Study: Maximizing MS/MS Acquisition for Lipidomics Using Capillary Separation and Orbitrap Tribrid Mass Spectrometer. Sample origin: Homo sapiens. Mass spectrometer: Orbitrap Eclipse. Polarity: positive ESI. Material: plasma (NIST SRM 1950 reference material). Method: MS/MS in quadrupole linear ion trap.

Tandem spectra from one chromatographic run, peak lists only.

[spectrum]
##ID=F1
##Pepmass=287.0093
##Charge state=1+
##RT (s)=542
# m/e|relative abundance
69.0390|15
80.9451|31
82.9950|100
90.9741|42
99.0640|25
143.0300|12
161.0660|11
166.9321|32
170.9900|13
188.9160|27
208.9520|15
218.9880|14
226.9821|11
269.0150|17

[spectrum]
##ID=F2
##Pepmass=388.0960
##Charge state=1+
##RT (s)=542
# m/e|relative abundance
72.9361|29
111.0700|59
123.1520|37
129.0630|100
144.1100|54
146.9861|39
163.9461|47
184.1440|64
225.9641|42
226.9100|23
228.0340|24
285.0180|45
354.9440|29
355.4090|30

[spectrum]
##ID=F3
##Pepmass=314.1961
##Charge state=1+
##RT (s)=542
# m/e|relative abundance
54.9470|24
56.9491|6
81.0180|16
83.0300|7
85.0461|18
91.1220|100
92.0191|54
100.1090|7
123.1130|9
148.9731|40
149.9411|33
216.1241|11
225.0440|35
226.0181|10

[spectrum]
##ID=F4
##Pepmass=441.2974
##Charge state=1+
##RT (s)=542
# m/e|relative abundance
58.0070|14
80.9710|40
84.1051|17
99.0841|100
102.1030|97
123.0430|42
140.1670|44
184.1560|52
202.1571|34
216.1550|22
234.1671|13
341.1430|31
352.1291|31
373.0870|17

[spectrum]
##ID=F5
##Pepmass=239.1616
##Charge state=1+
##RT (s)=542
# m/e|relative abundance
56.9840|19
64.8820|11
72.9831|48
81.0550|12
88.9940|29
91.0660|64
95.0080|10
104.9660|12
109.1081|9
121.1210|9
123.0800|16
133.0280|11
164.9470|12
221.0901|100

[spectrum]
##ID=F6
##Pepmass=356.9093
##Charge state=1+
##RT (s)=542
# m/e|relative abundance
72.9211|21
81.0330|72
84.0471|23
90.9990|100
123.0960|67
143.0771|82
159.0280|34
202.0921|57
216.1521|86
220.9460|100
250.1370|54
287.0850|28
288.8781|25
299.0410|31

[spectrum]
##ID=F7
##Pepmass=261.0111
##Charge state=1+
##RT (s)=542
# m/e|relative abundance
80.9151|100
83.0210|13
120.0180|4
133.1421|5
134.9800|46
145.0450|5
149.0000|6
158.9571|4
177.0070|11
201.0350|4
202.9221|6
203.2551|5
215.1770|4
243.1040|6

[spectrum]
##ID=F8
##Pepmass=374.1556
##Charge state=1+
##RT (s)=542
# m/e|relative abundance
72.9571|7
80.9731|7
91.0030|13
102.0600|9
123.1060|21
176.0650|100
177.1131|6
202.0320|9
210.1550|6
212.1290|7
232.9190|9
287.9900|12
314.0140|6
356.1301|8

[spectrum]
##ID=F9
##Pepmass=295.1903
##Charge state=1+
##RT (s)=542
# m/e|relative abundance
56.9961|3
73.0270|22
80.9781|4
91.0291|48
102.0841|4
123.0540|5
143.0981|2
158.9601|8
202.1160|5
216.0620|2
225.0341|100
227.0390|18
228.9730|2

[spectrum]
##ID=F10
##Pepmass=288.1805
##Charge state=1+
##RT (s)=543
# m/e|relative abundance
73.9411|100
80.9600|20
82.9961|18
84.9850|38
99.0231|13
99.9971|30
123.0790|20
147.1091|95
155.9921|20
161.9801|22
165.0170|91
204.0481|17
222.0391|16
270.1130|17

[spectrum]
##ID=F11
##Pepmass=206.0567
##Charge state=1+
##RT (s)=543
# m/e|relative abundance
54.9481|12
56.9780|3
85.9960|6
88.0741|3
100.0530|24
147.0350|3
148.0361|5
150.0290|7
164.0000|37
165.0361|100
166.0720|4
168.0511|8
174.0181|6
204.0160|7

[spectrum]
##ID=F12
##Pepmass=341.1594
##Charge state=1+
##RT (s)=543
# m/e|relative abundance
57.9760|7
73.0280|30
81.0040|22
82.9051|10
90.9761|100
99.0510|92
105.0200|7
122.9620|8
140.0590|9
144.9700|7
164.8311|18
209.0500|9
244.8010|7
325.0591|19

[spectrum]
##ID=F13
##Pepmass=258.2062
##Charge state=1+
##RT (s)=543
# m/e|relative abundance
57.9600|100
81.0840|23
83.9920|17
84.9730|14
101.0130|40
102.1141|25
118.0960|22
123.0530|46
144.9931|14
157.9940|51
202.0810|17
215.9441|10
230.0650|20
239.9780|30

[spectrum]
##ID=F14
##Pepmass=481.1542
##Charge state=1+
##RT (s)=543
# m/e|relative abundance
80.9540|82
82.9900|58
90.9641|65
142.8930|33
159.0340|52
164.8221|76
208.8600|40
216.8970|100
218.9241|60
276.9891|42
286.9660|85
344.8981|53
413.0510|62
422.9371|50

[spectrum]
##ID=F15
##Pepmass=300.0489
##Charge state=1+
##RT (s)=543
# m/e|relative abundance
56.9790|5
81.0340|14
86.1080|100
102.0910|14
112.1031|7
115.0161|7
123.1150|46
143.0520|16
159.0120|8
176.0491|8
193.1591|9
202.0430|13
216.0831|15
282.0960|8

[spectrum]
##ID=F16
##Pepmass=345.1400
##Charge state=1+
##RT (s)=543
# m/e|relative abundance
62.0200|6
80.9870|10
84.0520|7
102.0851|100
123.0940|26
128.1160|6
144.9601|21
184.1200|5
189.0591|6
202.0470|4
206.0780|18
210.0531|7
221.9900|4
246.1010|84

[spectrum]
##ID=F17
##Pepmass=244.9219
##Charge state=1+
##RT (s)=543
# m/e|relative abundance
81.0150|43
83.1171|23
84.0760|100
84.9140|26
102.1210|53
126.0721|44
145.0270|85
171.0951|23
184.9751|42
186.9460|21
202.1280|39
204.0500|49
222.0331|35
227.1400|49

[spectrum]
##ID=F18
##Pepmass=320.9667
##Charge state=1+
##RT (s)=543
# m/e|relative abundance
80.9251|100
82.9071|30
98.9901|55
102.1060|15
123.0860|36
135.0180|37
143.1210|31
145.0271|33
184.7830|47
202.1020|35
202.9830|92
216.0611|28
252.9130|12
262.9580|17

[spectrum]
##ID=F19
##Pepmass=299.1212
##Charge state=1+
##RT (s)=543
# m/e|relative abundance
56.9590|5
81.0130|13
82.9530|8
90.9540|7
105.0130|9
117.1160|10
135.0650|9
162.9980|9
165.0260|17
172.9970|5
227.0350|4
228.9900|5
230.9290|5
281.1140|100

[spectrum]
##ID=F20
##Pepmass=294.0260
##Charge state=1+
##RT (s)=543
# m/e|relative abundance
81.0060|42
84.0651|22
101.1260|28
123.0451|33
140.0591|20
145.0830|38
156.9780|47
161.0881|25
163.9870|100
176.0060|37
202.1770|48
203.0820|31
218.0230|27
225.9750|21

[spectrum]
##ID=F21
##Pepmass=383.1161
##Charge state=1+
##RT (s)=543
# m/e|relative abundance
80.8730|19
123.0970|12
188.9450|13
202.0430|8
203.0350|100
215.9121|12
241.9061|24
244.9420|10
246.9820|11
322.9880|8
324.9661|10
342.8810|10
365.0770|9
383.1190|44

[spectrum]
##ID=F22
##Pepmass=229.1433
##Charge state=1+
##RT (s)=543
# m/e|relative abundance
54.9800|6
56.9930|4
69.0260|13
80.9400|8
83.0840|4
87.9930|5
100.1040|100
105.0611|4
108.0520|5
114.0950|13
115.0120|8
142.0610|5
151.0051|7
211.0511|4

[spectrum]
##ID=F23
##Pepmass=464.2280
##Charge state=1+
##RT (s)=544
# m/e|relative abundance
72.9720|20
102.0470|30
119.1260|48
123.1181|33
148.9920|20
151.0461|32
167.0370|28
343.0040|27
357.2691|24
358.9590|22
360.0390|20
361.0211|100
431.0710|52
464.2241|63

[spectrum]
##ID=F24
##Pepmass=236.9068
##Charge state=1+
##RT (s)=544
# m/e|relative abundance
56.9710|31
58.9600|40
80.9200|33
90.9401|100
109.0890|39
111.0580|32
121.0161|32
135.0511|30
159.0371|30
161.0040|31
163.0110|29
177.0611|40
179.0650|37
219.0570|63

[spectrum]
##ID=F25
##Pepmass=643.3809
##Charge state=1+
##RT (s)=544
# m/e|relative abundance
102.0170|30
159.0020|8
184.1360|53
216.2190|100
228.2110|22
260.0610|43
298.1990|22
342.2361|34
385.2251|30
429.2491|61
511.1790|11
571.0781|9
585.0660|7
607.3160|7

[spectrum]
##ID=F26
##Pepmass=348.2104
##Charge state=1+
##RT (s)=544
# m/e|relative abundance
80.9240|10
82.9320|16
84.0090|8
90.9781|9
123.1330|8
144.9151|13
147.1290|43
175.0540|9
184.1891|73
185.1310|100
231.0030|13
289.0510|18
290.9791|10
331.0481|12

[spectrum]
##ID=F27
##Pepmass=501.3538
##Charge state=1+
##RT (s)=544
# m/e|relative abundance
59.0010|26
102.0450|100
183.8730|21
184.1960|25
200.0740|34
202.1491|14
257.1570|54
269.0380|12
297.0110|17
302.0870|14
334.9840|27
394.3661|16
401.2950|88
471.2950|23

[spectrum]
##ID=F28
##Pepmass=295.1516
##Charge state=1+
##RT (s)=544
# m/e|relative abundance
56.9481|3
73.0110|22
81.0900|5
84.0680|2
91.0061|50
102.0841|5
123.1490|6
143.1250|3
158.9541|8
202.1320|4
216.1680|4
225.0580|100
226.9991|18

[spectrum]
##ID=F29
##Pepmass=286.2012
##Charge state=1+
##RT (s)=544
# m/e|relative abundance
60.0531|15
74.0330|21
81.0030|55
84.0390|24
84.9181|100
85.9990|56
98.9251|17
112.1480|17
123.0141|54
159.8970|16
168.1191|17
226.0851|33
244.0050|26
270.1180|25

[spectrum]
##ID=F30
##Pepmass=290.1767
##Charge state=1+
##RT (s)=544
# m/e|relative abundance
81.0500|32
82.0490|12
84.0150|13
102.1030|30
123.0400|35
143.0430|22
145.0200|26
148.0090|19
149.0621|23
164.0050|12
167.0481|15
168.0760|100
168.9880|19
202.0701|52
